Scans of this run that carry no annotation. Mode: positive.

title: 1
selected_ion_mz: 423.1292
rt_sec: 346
peaks:
  - mz: 97.038
    intensity: 21
  - mz: 98.994
    intensity: 100
  - mz: 117.005
    intensity: 10
  - mz: 127.051
    intensity: 39
  - mz: 145.062
    intensity: 39
  - mz: 147.066
    intensity: 9
  - mz: 163.077
    intensity: 20
  - mz: 225.031
    intensity: 9
  - mz: 251.177
    intensity: 26
  - mz: 252.169
    intensity: 11

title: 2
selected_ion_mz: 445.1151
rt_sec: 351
peaks:
  - mz: 99.067
    intensity: 6
  - mz: 112.059
    intensity: 7
  - mz: 120.979
    intensity: 11
  - mz: 164.105
    intensity: 7
  - mz: 185.062
    intensity: 19
  - mz: 190.100
    intensity: 6
  - mz: 199.120
    intensity: 6
  - mz: 312.117
    intensity: 10
  - mz: 347.129
    intensity: 100
  - mz: 348.122
    intensity: 12

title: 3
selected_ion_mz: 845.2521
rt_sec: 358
peaks:
  - mz: 145.063
    intensity: 17
  - mz: 163.073
    intensity: 21
  - mz: 195.018
    intensity: 8
  - mz: 225.036
    intensity: 18
  - mz: 261.061
    intensity: 100
  - mz: 263.074
    intensity: 8
  - mz: 325.143
    intensity: 42
  - mz: 347.128
    intensity: 20
  - mz: 423.122
    intensity: 13
  - mz: 671.802
    intensity: 8

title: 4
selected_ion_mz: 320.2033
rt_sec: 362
peaks:
  - mz: 98.071
    intensity: 13
  - mz: 136.089
    intensity: 12
  - mz: 173.112
    intensity: 10
  - mz: 174.067
    intensity: 11
  - mz: 216.121
    intensity: 29
  - mz: 233.150
    intensity: 25
  - mz: 234.154
    intensity: 14
  - mz: 261.145
    intensity: 100
  - mz: 262.150
    intensity: 28
  - mz: 320.203
    intensity: 14

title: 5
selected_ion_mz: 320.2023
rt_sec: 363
peaks:
  - mz: 98.070
    intensity: 12
  - mz: 107.058
    intensity: 14
  - mz: 136.091
    intensity: 8
  - mz: 188.127
    intensity: 11
  - mz: 197.120
    intensity: 7
  - mz: 216.123
    intensity: 17
  - mz: 233.149
    intensity: 61
  - mz: 261.147
    intensity: 100
  - mz: 262.148
    intensity: 27
  - mz: 320.206
    intensity: 31

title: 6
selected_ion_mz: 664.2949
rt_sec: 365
peaks:
  - mz: 102.064
    intensity: 50
  - mz: 148.074
    intensity: 20
  - mz: 195.095
    intensity: 12
  - mz: 213.108
    intensity: 27
  - mz: 231.120
    intensity: 49
  - mz: 241.106
    intensity: 65
  - mz: 259.115
    intensity: 100
  - mz: 352.150
    intensity: 21
  - mz: 370.161
    intensity: 41
  - mz: 388.171
    intensity: 30

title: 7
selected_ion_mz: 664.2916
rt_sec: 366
peaks:
  - mz: 102.065
    intensity: 17
  - mz: 148.073
    intensity: 24
  - mz: 167.099
    intensity: 15
  - mz: 195.095
    intensity: 22
  - mz: 213.107
    intensity: 29
  - mz: 231.120
    intensity: 54
  - mz: 241.104
    intensity: 72
  - mz: 259.116
    intensity: 100
  - mz: 370.158
    intensity: 34
  - mz: 388.167
    intensity: 22

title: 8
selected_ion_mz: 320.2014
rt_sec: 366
peaks:
  - mz: 107.060
    intensity: 7
  - mz: 146.072
    intensity: 8
  - mz: 188.122
    intensity: 8
  - mz: 205.948
    intensity: 9
  - mz: 216.123
    intensity: 9
  - mz: 233.150
    intensity: 50
  - mz: 261.147
    intensity: 100
  - mz: 262.151
    intensity: 13
  - mz: 303.177
    intensity: 8
  - mz: 320.204
    intensity: 40

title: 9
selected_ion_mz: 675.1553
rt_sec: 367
peaks:
  - mz: 254.004
    intensity: 5
  - mz: 313.991
    intensity: 11
  - mz: 347.124
    intensity: 100
  - mz: 348.120
    intensity: 11
  - mz: 375.253
    intensity: 6
  - mz: 392.344
    intensity: 7
  - mz: 445.108
    intensity: 15
  - mz: 461.066
    intensity: 13
  - mz: 479.092
    intensity: 7
  - mz: 578.355
    intensity: 6

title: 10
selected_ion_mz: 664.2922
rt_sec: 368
peaks:
  - mz: 102.064
    intensity: 19
  - mz: 148.074
    intensity: 24
  - mz: 195.093
    intensity: 16
  - mz: 213.108
    intensity: 37
  - mz: 231.118
    intensity: 54
  - mz: 241.105
    intensity: 86
  - mz: 259.116
    intensity: 100
  - mz: 352.146
    intensity: 27
  - mz: 370.156
    intensity: 37
  - mz: 388.171
    intensity: 35

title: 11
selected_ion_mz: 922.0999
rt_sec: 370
peaks:
  - mz: 213.106
    intensity: 8
  - mz: 347.124
    intensity: 12
  - mz: 363.098
    intensity: 9
  - mz: 489.040
    intensity: 7
  - mz: 515.169
    intensity: 7
  - mz: 517.225
    intensity: 7
  - mz: 554.049
    intensity: 8
  - mz: 711.068
    intensity: 8
  - mz: 762.214
    intensity: 7
  - mz: 922.093
    intensity: 100

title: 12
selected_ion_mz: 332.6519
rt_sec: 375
peaks:
  - mz: 102.065
    intensity: 65
  - mz: 130.063
    intensity: 47
  - mz: 149.073
    intensity: 23
  - mz: 167.097
    intensity: 49
  - mz: 195.093
    intensity: 84
  - mz: 231.118
    intensity: 70
  - mz: 238.986
    intensity: 22
  - mz: 240.123
    intensity: 23
  - mz: 241.103
    intensity: 100
  - mz: 259.117
    intensity: 38

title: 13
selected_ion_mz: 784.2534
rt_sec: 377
peaks:
  - mz: 241.102
    intensity: 13
  - mz: 259.115
    intensity: 10
  - mz: 352.136
    intensity: 8
  - mz: 382.172
    intensity: 9
  - mz: 557.215
    intensity: 11
  - mz: 664.297
    intensity: 11
  - mz: 668.254
    intensity: 9
  - mz: 686.278
    intensity: 100
  - mz: 687.273
    intensity: 50
  - mz: 688.285
    intensity: 9

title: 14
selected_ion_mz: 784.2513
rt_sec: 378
peaks:
  - mz: 231.117
    intensity: 8
  - mz: 320.054
    intensity: 5
  - mz: 428.173
    intensity: 8
  - mz: 499.210
    intensity: 6
  - mz: 557.217
    intensity: 17
  - mz: 559.072
    intensity: 5
  - mz: 686.274
    intensity: 100
  - mz: 687.280
    intensity: 30
  - mz: 688.283
    intensity: 9
  - mz: 700.204
    intensity: 6

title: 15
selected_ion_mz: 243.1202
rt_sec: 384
peaks:
  - mz: 117.002
    intensity: 7
  - mz: 120.111
    intensity: 7
  - mz: 141.082
    intensity: 15
  - mz: 153.114
    intensity: 7
  - mz: 155.095
    intensity: 10
  - mz: 167.103
    intensity: 7
  - mz: 197.110
    intensity: 100
  - mz: 198.116
    intensity: 19
  - mz: 225.109
    intensity: 41
  - mz: 227.067
    intensity: 6

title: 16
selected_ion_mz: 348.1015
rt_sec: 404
peaks:
  - mz: 127.098
    intensity: 7
  - mz: 136.074
    intensity: 100
  - mz: 137.072
    intensity: 13
  - mz: 148.951
    intensity: 6
  - mz: 197.144
    intensity: 8
  - mz: 206.034
    intensity: 6
  - mz: 208.072
    intensity: 7
  - mz: 211.092
    intensity: 7
  - mz: 243.222
    intensity: 6
  - mz: 292.992
    intensity: 7

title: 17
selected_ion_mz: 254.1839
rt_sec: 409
peaks:
  - mz: 125.081
    intensity: 9
  - mz: 126.084
    intensity: 3
  - mz: 154.083
    intensity: 3
  - mz: 167.131
    intensity: 25
  - mz: 168.138
    intensity: 3
  - mz: 194.145
    intensity: 4
  - mz: 195.130
    intensity: 100
  - mz: 196.134
    intensity: 19
  - mz: 197.141
    intensity: 4
  - mz: 254.185
    intensity: 17

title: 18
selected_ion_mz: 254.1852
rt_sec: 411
peaks:
  - mz: 98.067
    intensity: 8
  - mz: 125.082
    intensity: 8
  - mz: 167.134
    intensity: 23
  - mz: 168.136
    intensity: 4
  - mz: 194.143
    intensity: 4
  - mz: 195.131
    intensity: 100
  - mz: 196.135
    intensity: 10
  - mz: 254.184
    intensity: 15

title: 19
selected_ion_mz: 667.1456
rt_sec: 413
peaks:
  - mz: 241.092
    intensity: 10
  - mz: 243.960
    intensity: 6
  - mz: 259.113
    intensity: 13
  - mz: 305.117
    intensity: 6
  - mz: 372.903
    intensity: 6
  - mz: 394.014
    intensity: 7
  - mz: 456.022
    intensity: 11
  - mz: 493.785
    intensity: 6
  - mz: 553.974
    intensity: 8
  - mz: 622.085
    intensity: 100

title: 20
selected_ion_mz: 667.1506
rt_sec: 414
peaks:
  - mz: 173.032
    intensity: 8
  - mz: 210.137
    intensity: 7
  - mz: 241.105
    intensity: 14
  - mz: 259.113
    intensity: 20
  - mz: 370.156
    intensity: 7
  - mz: 531.011
    intensity: 7
  - mz: 540.070
    intensity: 8
  - mz: 558.080
    intensity: 6
  - mz: 622.091
    intensity: 100
  - mz: 623.088
    intensity: 22

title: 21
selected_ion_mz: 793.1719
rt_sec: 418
peaks:
  - mz: 136.073
    intensity: 25
  - mz: 252.099
    intensity: 7
  - mz: 348.102
    intensity: 100
  - mz: 349.101
    intensity: 17
  - mz: 368.054
    intensity: 6
  - mz: 370.081
    intensity: 9
  - mz: 406.026
    intensity: 6
  - mz: 406.206
    intensity: 7
  - mz: 480.950
    intensity: 6
  - mz: 644.959
    intensity: 6

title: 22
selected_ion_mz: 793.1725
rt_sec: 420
peaks:
  - mz: 136.073
    intensity: 43
  - mz: 137.075
    intensity: 5
  - mz: 173.040
    intensity: 5
  - mz: 199.109
    intensity: 4
  - mz: 348.067
    intensity: 5
  - mz: 348.104
    intensity: 100
  - mz: 349.103
    intensity: 20
  - mz: 370.093
    intensity: 4
  - mz: 502.056
    intensity: 5
  - mz: 778.825
    intensity: 4

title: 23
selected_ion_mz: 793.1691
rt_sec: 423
peaks:
  - mz: 136.076
    intensity: 27
  - mz: 341.683
    intensity: 3
  - mz: 348.102
    intensity: 100
  - mz: 349.109
    intensity: 15
  - mz: 350.118
    intensity: 4

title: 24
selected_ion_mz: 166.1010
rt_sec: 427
peaks:
  - mz: 103.063
    intensity: 86
  - mz: 104.065
    intensity: 12
  - mz: 112.118
    intensity: 4
  - mz: 120.090
    intensity: 100
  - mz: 120.124
    intensity: 5
  - mz: 120.990
    intensity: 5
  - mz: 121.097
    intensity: 21
  - mz: 124.072
    intensity: 6
  - mz: 133.026
    intensity: 5

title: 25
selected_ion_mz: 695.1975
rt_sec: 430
peaks:
  - mz: 136.073
    intensity: 98
  - mz: 137.076
    intensity: 8
  - mz: 250.142
    intensity: 5
  - mz: 348.102
    intensity: 100
  - mz: 349.104
    intensity: 14
  - mz: 370.081
    intensity: 19
  - mz: 416.251
    intensity: 5
  - mz: 468.071
    intensity: 5
  - mz: 622.086
    intensity: 66
  - mz: 623.088
    intensity: 20

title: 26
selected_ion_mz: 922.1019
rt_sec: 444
peaks:
  - mz: 136.073
    intensity: 15
  - mz: 348.106
    intensity: 27
  - mz: 413.815
    intensity: 6
  - mz: 464.925
    intensity: 6
  - mz: 473.546
    intensity: 6
  - mz: 498.999
    intensity: 7
  - mz: 667.705
    intensity: 8
  - mz: 727.888
    intensity: 8
  - mz: 758.028
    intensity: 6
  - mz: 922.096
    intensity: 100

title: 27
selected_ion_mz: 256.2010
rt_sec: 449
peaks:
  - mz: 111.086
    intensity: 8
  - mz: 127.099
    intensity: 8
  - mz: 152.118
    intensity: 9
  - mz: 169.148
    intensity: 38
  - mz: 183.142
    intensity: 6
  - mz: 195.126
    intensity: 11
  - mz: 197.146
    intensity: 100
  - mz: 198.148
    intensity: 14
  - mz: 239.180
    intensity: 8
  - mz: 256.199
    intensity: 9

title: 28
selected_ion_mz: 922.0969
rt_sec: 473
peaks:
  - mz: 133.038
    intensity: 5
  - mz: 335.130
    intensity: 6
  - mz: 416.889
    intensity: 6
  - mz: 444.952
    intensity: 5
  - mz: 475.024
    intensity: 6
  - mz: 511.920
    intensity: 6
  - mz: 546.772
    intensity: 8
  - mz: 609.010
    intensity: 6
  - mz: 617.535
    intensity: 8
  - mz: 922.097
    intensity: 100

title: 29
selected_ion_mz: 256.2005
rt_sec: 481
peaks:
  - mz: 98.069
    intensity: 8
  - mz: 99.074
    intensity: 9
  - mz: 124.119
    intensity: 8
  - mz: 127.096
    intensity: 8
  - mz: 152.122
    intensity: 19
  - mz: 169.149
    intensity: 65
  - mz: 170.152
    intensity: 12
  - mz: 197.146
    intensity: 100
  - mz: 198.148
    intensity: 16
  - mz: 256.200
    intensity: 18

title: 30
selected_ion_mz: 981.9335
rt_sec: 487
peaks:
  - mz: 127.050
    intensity: 5
  - mz: 145.063
    intensity: 22
  - mz: 163.074
    intensity: 33
  - mz: 289.115
    intensity: 7
  - mz: 325.143
    intensity: 100
  - mz: 326.147
    intensity: 13
  - mz: 487.210
    intensity: 31
  - mz: 488.215
    intensity: 5
  - mz: 649.285
    intensity: 12
  - mz: 811.350
    intensity: 8

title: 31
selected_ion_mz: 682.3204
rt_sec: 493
peaks:
  - mz: 131.095
    intensity: 7
  - mz: 218.133
    intensity: 7
  - mz: 275.160
    intensity: 7
  - mz: 511.294
    intensity: 5
  - mz: 660.303
    intensity: 8
  - mz: 660.797
    intensity: 5
  - mz: 673.316
    intensity: 10
  - mz: 673.818
    intensity: 7
  - mz: 674.309
    intensity: 6
  - mz: 682.320
    intensity: 100

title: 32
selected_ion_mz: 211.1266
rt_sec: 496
peaks:
  - mz: 98.070
    intensity: 6
  - mz: 114.063
    intensity: 59
  - mz: 125.082
    intensity: 37
  - mz: 125.140
    intensity: 5
  - mz: 134.069
    intensity: 6
  - mz: 147.115
    intensity: 4
  - mz: 149.121
    intensity: 5
  - mz: 166.964
    intensity: 9
  - mz: 192.118
    intensity: 9
  - mz: 211.126
    intensity: 100

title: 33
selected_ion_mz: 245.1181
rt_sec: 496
peaks:
  - mz: 120.091
    intensity: 11
  - mz: 125.081
    intensity: 27
  - mz: 127.062
    intensity: 6
  - mz: 129.114
    intensity: 3
  - mz: 130.098
    intensity: 3
  - mz: 147.126
    intensity: 3
  - mz: 153.115
    intensity: 8
  - mz: 181.114
    intensity: 100
  - mz: 182.118
    intensity: 11
  - mz: 217.152
    intensity: 4

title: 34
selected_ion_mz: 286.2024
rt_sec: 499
peaks:
  - mz: 110.082
    intensity: 12
  - mz: 127.098
    intensity: 24
  - mz: 129.112
    intensity: 15
  - mz: 152.067
    intensity: 11
  - mz: 183.166
    intensity: 100
  - mz: 184.168
    intensity: 13
  - mz: 189.142
    intensity: 20
  - mz: 211.167
    intensity: 10
  - mz: 229.177
    intensity: 18
  - mz: 286.206
    intensity: 10

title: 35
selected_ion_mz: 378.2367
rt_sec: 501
peaks:
  - mz: 110.081
    intensity: 12
  - mz: 136.086
    intensity: 11
  - mz: 176.100
    intensity: 9
  - mz: 181.079
    intensity: 9
  - mz: 197.147
    intensity: 24
  - mz: 217.096
    intensity: 11
  - mz: 221.124
    intensity: 24
  - mz: 249.120
    intensity: 13
  - mz: 279.161
    intensity: 100
  - mz: 280.167
    intensity: 11

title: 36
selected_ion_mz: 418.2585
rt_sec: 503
peaks:
  - mz: 127.097
    intensity: 59
  - mz: 155.096
    intensity: 100
  - mz: 156.098
    intensity: 25
  - mz: 183.164
    intensity: 21
  - mz: 189.106
    intensity: 30
  - mz: 199.124
    intensity: 18
  - mz: 244.155
    intensity: 19
  - mz: 268.153
    intensity: 51
  - mz: 288.197
    intensity: 51
  - mz: 325.181
    intensity: 25

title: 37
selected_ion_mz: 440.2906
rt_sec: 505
peaks:
  - mz: 116.079
    intensity: 12
  - mz: 127.098
    intensity: 41
  - mz: 136.087
    intensity: 16
  - mz: 155.095
    intensity: 100
  - mz: 156.096
    intensity: 12
  - mz: 173.109
    intensity: 26
  - mz: 183.166
    intensity: 20
  - mz: 268.187
    intensity: 16
  - mz: 279.165
    intensity: 34
  - mz: 325.223
    intensity: 16

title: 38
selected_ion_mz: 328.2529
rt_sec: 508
peaks:
  - mz: 98.070
    intensity: 3
  - mz: 169.150
    intensity: 7
  - mz: 183.163
    intensity: 7
  - mz: 211.164
    intensity: 3
  - mz: 215.158
    intensity: 59
  - mz: 216.159
    intensity: 7
  - mz: 229.176
    intensity: 100
  - mz: 230.177
    intensity: 15

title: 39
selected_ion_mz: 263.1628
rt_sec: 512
peaks:
  - mz: 103.064
    intensity: 9
  - mz: 116.081
    intensity: 18
  - mz: 117.087
    intensity: 5
  - mz: 120.092
    intensity: 100
  - mz: 121.092
    intensity: 12
  - mz: 148.090
    intensity: 6
  - mz: 166.101
    intensity: 9
  - mz: 201.146
    intensity: 4
  - mz: 261.163
    intensity: 5
  - mz: 263.161
    intensity: 17

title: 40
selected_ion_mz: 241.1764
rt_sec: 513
peaks:
  - mz: 109.084
    intensity: 9
  - mz: 134.109
    intensity: 36
  - mz: 141.078
    intensity: 17
  - mz: 151.137
    intensity: 57
  - mz: 155.097
    intensity: 8
  - mz: 195.131
    intensity: 24
  - mz: 195.161
    intensity: 8
  - mz: 197.147
    intensity: 100
  - mz: 198.155
    intensity: 7
  - mz: 241.180
    intensity: 8

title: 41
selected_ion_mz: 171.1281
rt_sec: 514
peaks:
  - mz: 99.102
    intensity: 8
  - mz: 104.056
    intensity: 5
  - mz: 108.090
    intensity: 4
  - mz: 115.066
    intensity: 24
  - mz: 134.073
    intensity: 5
  - mz: 142.083
    intensity: 5
  - mz: 158.100
    intensity: 8
  - mz: 168.081
    intensity: 11
  - mz: 169.091
    intensity: 100
  - mz: 169.126
    intensity: 5

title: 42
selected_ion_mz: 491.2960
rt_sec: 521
peaks:
  - mz: 120.091
    intensity: 46
  - mz: 183.131
    intensity: 22
  - mz: 199.124
    intensity: 96
  - mz: 217.153
    intensity: 44
  - mz: 227.123
    intensity: 100
  - mz: 229.138
    intensity: 61
  - mz: 245.150
    intensity: 31
  - mz: 247.152
    intensity: 22
  - mz: 344.215
    intensity: 88
  - mz: 491.294
    intensity: 27

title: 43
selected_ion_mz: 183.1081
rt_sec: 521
peaks:
  - mz: 115.064
    intensity: 16
  - mz: 116.066
    intensity: 2
  - mz: 129.081
    intensity: 3
  - mz: 140.060
    intensity: 2
  - mz: 140.103
    intensity: 2
  - mz: 142.076
    intensity: 7
  - mz: 154.074
    intensity: 2
  - mz: 167.964
    intensity: 2
  - mz: 168.084
    intensity: 10
  - mz: 183.108
    intensity: 100

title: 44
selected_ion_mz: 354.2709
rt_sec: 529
peaks:
  - mz: 98.105
    intensity: 100
  - mz: 144.116
    intensity: 25
  - mz: 167.169
    intensity: 67
  - mz: 169.117
    intensity: 10
  - mz: 181.150
    intensity: 10
  - mz: 195.168
    intensity: 83
  - mz: 211.203
    intensity: 12
  - mz: 223.157
    intensity: 47
  - mz: 257.207
    intensity: 36
  - mz: 354.275
    intensity: 17

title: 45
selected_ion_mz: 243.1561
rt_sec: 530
peaks:
  - mz: 109.087
    intensity: 12
  - mz: 129.076
    intensity: 8
  - mz: 134.106
    intensity: 8
  - mz: 141.078
    intensity: 31
  - mz: 151.136
    intensity: 63
  - mz: 155.094
    intensity: 19
  - mz: 181.110
    intensity: 8
  - mz: 197.146
    intensity: 100
  - mz: 198.148
    intensity: 20
  - mz: 243.157
    intensity: 24

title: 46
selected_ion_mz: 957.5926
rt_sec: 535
peaks:
  - mz: 226.140
    intensity: 17
  - mz: 314.200
    intensity: 100
  - mz: 315.204
    intensity: 16
  - mz: 406.245
    intensity: 8
  - mz: 434.243
    intensity: 26
  - mz: 436.294
    intensity: 10
  - mz: 524.360
    intensity: 9
  - mz: 531.305
    intensity: 10
  - mz: 616.401
    intensity: 10
  - mz: 644.400
    intensity: 23

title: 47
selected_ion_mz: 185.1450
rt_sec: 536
peaks:
  - mz: 97.092
    intensity: 13
  - mz: 112.122
    intensity: 26
  - mz: 113.046
    intensity: 13
  - mz: 114.101
    intensity: 100
  - mz: 122.096
    intensity: 11
  - mz: 140.119
    intensity: 42
  - mz: 141.125
    intensity: 10
  - mz: 169.046
    intensity: 16
  - mz: 183.104
    intensity: 21
  - mz: 185.143
    intensity: 32

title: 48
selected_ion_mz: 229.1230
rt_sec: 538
peaks:
  - mz: 98.070
    intensity: 3
  - mz: 125.081
    intensity: 31
  - mz: 126.086
    intensity: 4
  - mz: 153.116
    intensity: 8
  - mz: 181.114
    intensity: 100
  - mz: 182.116
    intensity: 13

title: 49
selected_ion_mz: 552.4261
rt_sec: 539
peaks:
  - mz: 183.165
    intensity: 46
  - mz: 197.147
    intensity: 5
  - mz: 211.163
    intensity: 47
  - mz: 212.168
    intensity: 7
  - mz: 229.174
    intensity: 100
  - mz: 230.137
    intensity: 9
  - mz: 230.179
    intensity: 15
  - mz: 306.238
    intensity: 4
  - mz: 324.260
    intensity: 6
  - mz: 552.423
    intensity: 8

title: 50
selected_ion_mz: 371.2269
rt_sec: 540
peaks:
  - mz: 101.079
    intensity: 18
  - mz: 129.077
    intensity: 19
  - mz: 130.061
    intensity: 83
  - mz: 131.065
    intensity: 11
  - mz: 147.088
    intensity: 40
  - mz: 155.100
    intensity: 11
  - mz: 197.147
    intensity: 100
  - mz: 198.150
    intensity: 13
  - mz: 209.147
    intensity: 14
  - mz: 215.124
    intensity: 12

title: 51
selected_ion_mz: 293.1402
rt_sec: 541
peaks:
  - mz: 119.060
    intensity: 16
  - mz: 123.055
    intensity: 18
  - mz: 136.088
    intensity: 100
  - mz: 137.089
    intensity: 8
  - mz: 147.057
    intensity: 15
  - mz: 165.071
    intensity: 37
  - mz: 166.075
    intensity: 3
  - mz: 182.096
    intensity: 18
  - mz: 202.104
    intensity: 9
  - mz: 247.130
    intensity: 10

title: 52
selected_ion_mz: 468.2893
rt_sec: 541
peaks:
  - mz: 147.089
    intensity: 33
  - mz: 155.098
    intensity: 23
  - mz: 178.086
    intensity: 22
  - mz: 187.125
    intensity: 47
  - mz: 190.093
    intensity: 20
  - mz: 197.149
    intensity: 28
  - mz: 208.102
    intensity: 20
  - mz: 227.120
    intensity: 33
  - mz: 244.151
    intensity: 100
  - mz: 254.110
    intensity: 35

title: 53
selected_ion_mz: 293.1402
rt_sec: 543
peaks:
  - mz: 119.060
    intensity: 13
  - mz: 123.054
    intensity: 22
  - mz: 136.088
    intensity: 100
  - mz: 137.090
    intensity: 11
  - mz: 147.057
    intensity: 25
  - mz: 165.069
    intensity: 43
  - mz: 182.099
    intensity: 16
  - mz: 183.103
    intensity: 5
  - mz: 202.103
    intensity: 11
  - mz: 247.130
    intensity: 7

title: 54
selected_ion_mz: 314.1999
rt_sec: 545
peaks:
  - mz: 105.042
    intensity: 17
  - mz: 112.058
    intensity: 12
  - mz: 149.074
    intensity: 25
  - mz: 150.087
    intensity: 11
  - mz: 152.072
    intensity: 25
  - mz: 153.053
    intensity: 9
  - mz: 155.098
    intensity: 11
  - mz: 197.146
    intensity: 100
  - mz: 213.152
    intensity: 12
  - mz: 229.881
    intensity: 10

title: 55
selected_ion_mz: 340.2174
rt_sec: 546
peaks:
  - mz: 116.078
    intensity: 7
  - mz: 132.114
    intensity: 6
  - mz: 136.074
    intensity: 4
  - mz: 181.115
    intensity: 100
  - mz: 182.114
    intensity: 7
  - mz: 192.103
    intensity: 3
  - mz: 209.114
    intensity: 37
  - mz: 210.111
    intensity: 6
  - mz: 229.175
    intensity: 15
  - mz: 230.181
    intensity: 4

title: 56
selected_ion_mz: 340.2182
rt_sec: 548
peaks:
  - mz: 132.109
    intensity: 6
  - mz: 135.069
    intensity: 6
  - mz: 181.115
    intensity: 100
  - mz: 182.115
    intensity: 20
  - mz: 189.120
    intensity: 7
  - mz: 197.148
    intensity: 14
  - mz: 209.112
    intensity: 36
  - mz: 210.113
    intensity: 7
  - mz: 211.165
    intensity: 9
  - mz: 229.178
    intensity: 15

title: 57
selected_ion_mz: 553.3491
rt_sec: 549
peaks:
  - mz: 133.073
    intensity: 6
  - mz: 183.129
    intensity: 4
  - mz: 213.107
    intensity: 19
  - mz: 230.135
    intensity: 100
  - mz: 231.137
    intensity: 11

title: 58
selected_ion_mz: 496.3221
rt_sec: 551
peaks:
  - mz: 120.093
    intensity: 9
  - mz: 169.081
    intensity: 10
  - mz: 183.095
    intensity: 19
  - mz: 183.165
    intensity: 72
  - mz: 184.167
    intensity: 11
  - mz: 211.165
    intensity: 8
  - mz: 238.140
    intensity: 17
  - mz: 266.138
    intensity: 100
  - mz: 351.234
    intensity: 71
  - mz: 352.241
    intensity: 20

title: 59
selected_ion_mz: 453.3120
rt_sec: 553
peaks:
  - mz: 152.069
    intensity: 11
  - mz: 176.072
    intensity: 31
  - mz: 194.085
    intensity: 62
  - mz: 195.088
    intensity: 10
  - mz: 204.069
    intensity: 21
  - mz: 211.163
    intensity: 59
  - mz: 222.082
    intensity: 47
  - mz: 240.096
    intensity: 100
  - mz: 243.158
    intensity: 11
  - mz: 245.150
    intensity: 10

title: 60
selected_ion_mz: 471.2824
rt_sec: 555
peaks:
  - mz: 116.083
    intensity: 20
  - mz: 120.092
    intensity: 50
  - mz: 148.075
    intensity: 88
  - mz: 181.115
    intensity: 29
  - mz: 197.148
    intensity: 100
  - mz: 211.160
    intensity: 20
  - mz: 225.139
    intensity: 50
  - mz: 245.135
    intensity: 25
  - mz: 247.149
    intensity: 59
  - mz: 263.164
    intensity: 21

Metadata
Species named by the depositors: Colostethus panamansis
MS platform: maXis
Setting: ventral skin
Extract: ethyl acetate
Medium: R2A broth
Dataset: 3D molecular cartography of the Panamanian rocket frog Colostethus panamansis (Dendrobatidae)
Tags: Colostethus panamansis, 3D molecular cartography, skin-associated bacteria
